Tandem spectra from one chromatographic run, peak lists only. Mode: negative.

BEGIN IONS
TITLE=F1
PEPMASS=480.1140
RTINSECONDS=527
78.958 22
96.973 11
111.009 43
113.032 11
143.041 11
155.023 11
158.917 11
175.996 22
176.926 11
191.013 22
191.034 11
198.953 11
225.059 11
306.076 22
314.913 11
332.925 11
360.979 11
364.981 22
443.968 32
444.916 11
444.951 100
462.009 32
END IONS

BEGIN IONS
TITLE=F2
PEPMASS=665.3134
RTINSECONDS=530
96.972 9
114.055 6
119.034 9
150.058 9
174.081 6
216.925 6
219.110 6
243.121 9
244.106 6
260.320 6
261.130 100
262.135 6
300.867 9
318.882 23
343.144 9
344.890 9
362.895 12
389.948 6
403.974 6
412.191 9
605.289 44
665.311 12
END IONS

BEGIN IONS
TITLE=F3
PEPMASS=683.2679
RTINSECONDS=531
61.990 4
101.026 3
114.054 4
119.034 13
124.037 3
150.054 7
174.072 4
219.114 3
225.110 3
261.135 100
262.146 3
343.149 12
370.175 3
394.183 3
402.002 3
412.197 8
430.196 4
430.220 3
605.286 83
606.285 4
639.290 4
683.273 12
END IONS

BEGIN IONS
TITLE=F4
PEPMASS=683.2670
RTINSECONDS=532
119.033 4
150.058 10
174.072 3
219.108 5
243.126 5
261.130 100
262.135 2
301.126 2
343.150 7
368.169 2
412.194 7
605.293 90
606.296 10
639.269 6
END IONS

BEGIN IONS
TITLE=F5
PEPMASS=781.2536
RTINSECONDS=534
78.957 3
96.961 9
168.064 3
196.942 3
241.053 3
261.128 11
343.152 9
370.172 3
396.857 6
562.771 6
580.763 9
598.756 6
605.289 72
606.285 9
639.276 6
660.026 6
681.100 6
683.273 100
684.239 9
684.261 11
747.312 6
747.359 6
END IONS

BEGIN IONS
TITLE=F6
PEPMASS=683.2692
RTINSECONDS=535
114.053 2
119.037 5
150.053 8
174.074 3
219.108 3
243.117 2
261.130 100
262.137 4
343.152 8
412.192 9
430.203 3
490.167 3
605.286 85
606.293 7
639.287 5
683.267 13
END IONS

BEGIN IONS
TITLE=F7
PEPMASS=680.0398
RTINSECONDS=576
59.014 12
555.998 100
556.986 5
END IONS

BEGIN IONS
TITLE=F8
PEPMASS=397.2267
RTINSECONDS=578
42.997 25
46.995 25
59.013 100
61.984 25
78.957 50
96.962 50
116.011 25
134.045 50
146.041 25
173.105 25
181.038 25
210.992 25
225.050 25
240.865 25
258.851 50
258.887 100
274.871 50
276.866 50
318.862 50
318.870 50
339.196 50
342.816 75
END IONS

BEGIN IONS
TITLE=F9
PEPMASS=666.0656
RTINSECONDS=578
89.025 25
114.053 25
154.065 50
173.100 25
261.130 75
262.123 75
262.139 100
318.870 25
398.976 25
464.801 25
464.825 25
464.852 25
502.859 25
520.765 25
527.818 25
545.784 25
548.766 25
548.838 25
555.988 25
560.736 25
568.915 25
604.926 25
END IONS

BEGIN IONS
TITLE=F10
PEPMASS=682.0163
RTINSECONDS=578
60.995 37
61.989 17
261.128 5
300.862 7
448.003 5
462.801 5
493.985 32
494.988 5
540.006 9
555.995 100
556.993 5
557.978 5
557.998 5
586.694 5
586.758 5
604.726 5
605.282 5
637.997 5
638.040 7
663.851 5
666.050 5
666.072 5
END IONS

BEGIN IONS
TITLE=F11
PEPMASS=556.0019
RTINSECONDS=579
134.044 1
305.241 1
331.951 1
337.073 1
353.199 1
353.212 1
384.807 1
393.963 9
410.977 1
451.965 1
460.781 1
475.988 6
477.992 2
491.976 1
493.972 2
515.970 1
515.992 1
520.772 1
535.988 7
538.841 1
554.244 1
555.995 100
END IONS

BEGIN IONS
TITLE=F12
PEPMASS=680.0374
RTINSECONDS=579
59.016 9
556.002 100
557.006 4
557.023 2
END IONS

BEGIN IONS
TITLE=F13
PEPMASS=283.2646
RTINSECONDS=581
42.998 5
59.015 10
61.988 24
78.959 100
93.037 5
96.976 10
114.982 5
145.099 10
154.069 10
156.011 10
156.946 5
160.962 5
200.958 5
255.231 5
END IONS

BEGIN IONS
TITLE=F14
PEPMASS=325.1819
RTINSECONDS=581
59.014 33
183.010 33
325.181 100
END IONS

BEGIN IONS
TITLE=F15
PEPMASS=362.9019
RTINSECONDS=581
78.957 25
156.009 25
243.047 50
280.905 25
339.202 100
339.218 25
END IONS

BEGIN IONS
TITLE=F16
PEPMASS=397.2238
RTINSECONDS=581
59.010 50
78.958 50
96.964 100
232.931 50
254.914 50
280.867 50
END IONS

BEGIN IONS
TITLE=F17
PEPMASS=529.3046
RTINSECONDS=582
529.301 100
END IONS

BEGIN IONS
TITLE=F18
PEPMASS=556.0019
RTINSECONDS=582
321.177 1
373.959 1
393.941 1
393.968 5
413.962 1
455.884 1
455.983 1
459.783 1
460.763 1
475.998 5
478.005 2
491.967 1
493.982 2
515.980 1
519.718 1
519.827 1
520.756 1
529.311 2
535.933 1
535.994 7
554.261 2
555.999 100
END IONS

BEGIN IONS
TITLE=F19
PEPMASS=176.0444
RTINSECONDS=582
78.958 100
105.035 33
END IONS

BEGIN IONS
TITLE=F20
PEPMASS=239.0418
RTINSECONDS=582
61.989 20
64.949 7
71.987 7
72.011 13
74.009 27
74.989 7
78.959 27
81.049 13
86.020 13
93.046 20
96.972 7
108.056 7
110.070 7
120.007 13
136.055 7
137.032 13
151.986 7
154.065 100
176.894 7
220.861 20
223.023 27
223.036 34
END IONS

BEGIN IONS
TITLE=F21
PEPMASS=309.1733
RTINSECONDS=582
78.956 13
96.960 27
137.036 13
154.065 27
211.002 13
218.078 13
246.897 13
309.169 100
END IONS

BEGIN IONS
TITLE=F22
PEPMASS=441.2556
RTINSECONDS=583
150.042 13
280.898 26
341.857 13
344.826 13
359.869 13
362.893 13
423.881 26
441.251 100
END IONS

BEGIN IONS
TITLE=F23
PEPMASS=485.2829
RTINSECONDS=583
78.957 100
134.042 100
284.880 100
311.166 100
END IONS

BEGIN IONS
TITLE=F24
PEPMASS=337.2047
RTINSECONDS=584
42.003 25
42.998 12
59.013 37
78.959 49
96.958 25
111.002 12
154.937 12
173.098 12
214.906 12
258.912 12
259.919 12
274.883 49
275.881 49
276.862 12
300.872 12
318.888 49
319.885 25
337.207 100
END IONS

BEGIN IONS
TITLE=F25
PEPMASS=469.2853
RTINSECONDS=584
61.985 100
96.958 100
295.186 100
326.041 100
END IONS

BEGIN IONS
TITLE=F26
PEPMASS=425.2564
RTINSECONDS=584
59.009 6
61.990 18
74.025 6
78.957 18
90.004 6
96.962 6
128.039 12
134.047 12
153.064 6
158.922 12
175.015 12
183.071 6
203.053 6
211.002 6
254.076 6
272.085 12
272.959 12
286.057 6
312.946 18
381.114 6
407.869 6
425.253 100
END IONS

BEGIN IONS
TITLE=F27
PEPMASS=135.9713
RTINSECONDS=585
79.964 100
80.968 52
100.922 52
END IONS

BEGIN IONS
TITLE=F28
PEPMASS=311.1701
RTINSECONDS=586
59.013 14
134.042 14
183.001 14
183.023 14
188.937 100
204.967 14
212.044 14
214.910 14
274.878 83
END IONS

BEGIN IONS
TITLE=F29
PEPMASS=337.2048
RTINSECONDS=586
43.000 11
43.005 6
59.013 17
78.954 11
79.955 6
96.960 38
96.973 11
154.060 6
180.908 6
194.940 11
198.915 11
198.945 6
203.073 6
254.894 6
258.921 17
274.876 45
275.869 11
275.888 11
318.877 17
318.907 17
319.884 17
337.202 100
END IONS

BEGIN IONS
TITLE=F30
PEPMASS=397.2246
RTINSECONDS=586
59.016 15
78.957 5
96.960 10
96.967 5
258.878 5
280.001 5
296.854 5
300.855 15
318.880 10
339.191 10
360.805 5
360.832 5
361.850 5
378.857 5
397.224 100
END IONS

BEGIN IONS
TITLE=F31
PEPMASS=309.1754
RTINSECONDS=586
59.016 9
78.957 18
79.960 27
96.960 36
112.035 9
127.078 9
154.053 9
180.925 18
220.915 18
220.923 36
220.926 9
246.897 9
255.226 9
264.906 9
309.179 100
END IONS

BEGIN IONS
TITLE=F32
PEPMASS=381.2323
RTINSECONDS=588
42.997 7
59.007 4
59.014 7
78.958 7
78.967 4
96.960 14
128.028 4
134.042 4
143.971 4
144.087 4
144.965 4
145.841 4
146.052 4
280.907 19
318.852 7
318.882 14
319.889 7
344.851 7
344.867 7
362.845 7
363.865 7
381.230 100
END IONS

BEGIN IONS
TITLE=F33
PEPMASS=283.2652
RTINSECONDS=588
59.011 3
61.989 12
78.956 3
173.015 3
283.267 100
END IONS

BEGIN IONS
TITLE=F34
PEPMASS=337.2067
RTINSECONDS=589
43.000 15
59.012 15
59.018 5
78.959 20
93.044 5
96.958 20
111.003 5
132.055 5
176.929 5
190.939 5
198.909 5
198.921 5
258.923 25
274.880 56
275.883 25
276.862 10
283.260 20
300.855 10
318.875 40
319.872 10
319.894 10
337.204 100
END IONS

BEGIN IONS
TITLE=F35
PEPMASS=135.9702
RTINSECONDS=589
135.972 100
END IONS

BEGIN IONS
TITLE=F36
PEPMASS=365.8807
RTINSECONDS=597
59.015 50
61.990 50
81.047 29
92.924 29
119.945 29
126.053 29
146.956 29
176.031 29
188.938 29
202.047 50
204.907 29
204.919 29
220.888 29
220.927 29
265.139 29
265.157 50
280.900 100
282.001 50
282.024 29
304.850 29
305.921 29
322.869 29
END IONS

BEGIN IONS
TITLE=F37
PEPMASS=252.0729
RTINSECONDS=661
41.997 7
44.997 7
56.994 7
59.014 12
60.017 7
61.990 24
76.969 7
79.958 100
80.970 7
92.032 7
92.924 7
94.923 7
96.954 12
116.931 7
121.028 7
132.042 7
136.006 7
147.028 7
176.929 19
188.119 12
197.965 12
252.073 12
END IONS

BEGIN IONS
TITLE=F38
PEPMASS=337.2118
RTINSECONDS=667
41.995 3
59.014 100
61.989 20
96.958 20
116.928 5
119.953 5
141.090 5
154.945 5
155.951 5
157.116 9
157.129 11
171.138 9
172.959 5
176.925 9
194.940 5
236.901 14
241.214 11
252.073 5
254.911 20
255.235 66
258.916 5
274.884 5
END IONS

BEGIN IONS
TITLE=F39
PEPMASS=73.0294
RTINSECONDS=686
41.999 29
44.996 29
55.021 29
73.027 100
END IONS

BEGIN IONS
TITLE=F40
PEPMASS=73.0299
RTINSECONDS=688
44.996 16
73.030 100
END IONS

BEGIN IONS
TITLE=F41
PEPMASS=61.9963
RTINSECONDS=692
45.993 100
END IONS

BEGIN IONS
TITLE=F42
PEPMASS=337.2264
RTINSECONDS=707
41.998 6
59.016 68
61.991 29
75.008 4
96.960 61
119.948 13
143.108 6
154.945 17
157.125 13
171.138 22
172.959 17
176.927 17
194.940 17
218.887 6
236.897 48
237.880 6
237.895 10
241.214 10
253.015 6
254.905 39
255.228 100
274.880 6
END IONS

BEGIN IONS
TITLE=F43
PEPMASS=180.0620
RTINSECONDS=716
61.990 15
63.963 4
79.957 100
END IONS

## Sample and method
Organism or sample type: Homo sapiens
Mass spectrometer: ABI Sciex 6600 TripleTOF
Study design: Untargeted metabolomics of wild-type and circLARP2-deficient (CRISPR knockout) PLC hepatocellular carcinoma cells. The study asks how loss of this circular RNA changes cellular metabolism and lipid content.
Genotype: circLARP2 knockout
Material: Cultured cells
Strain: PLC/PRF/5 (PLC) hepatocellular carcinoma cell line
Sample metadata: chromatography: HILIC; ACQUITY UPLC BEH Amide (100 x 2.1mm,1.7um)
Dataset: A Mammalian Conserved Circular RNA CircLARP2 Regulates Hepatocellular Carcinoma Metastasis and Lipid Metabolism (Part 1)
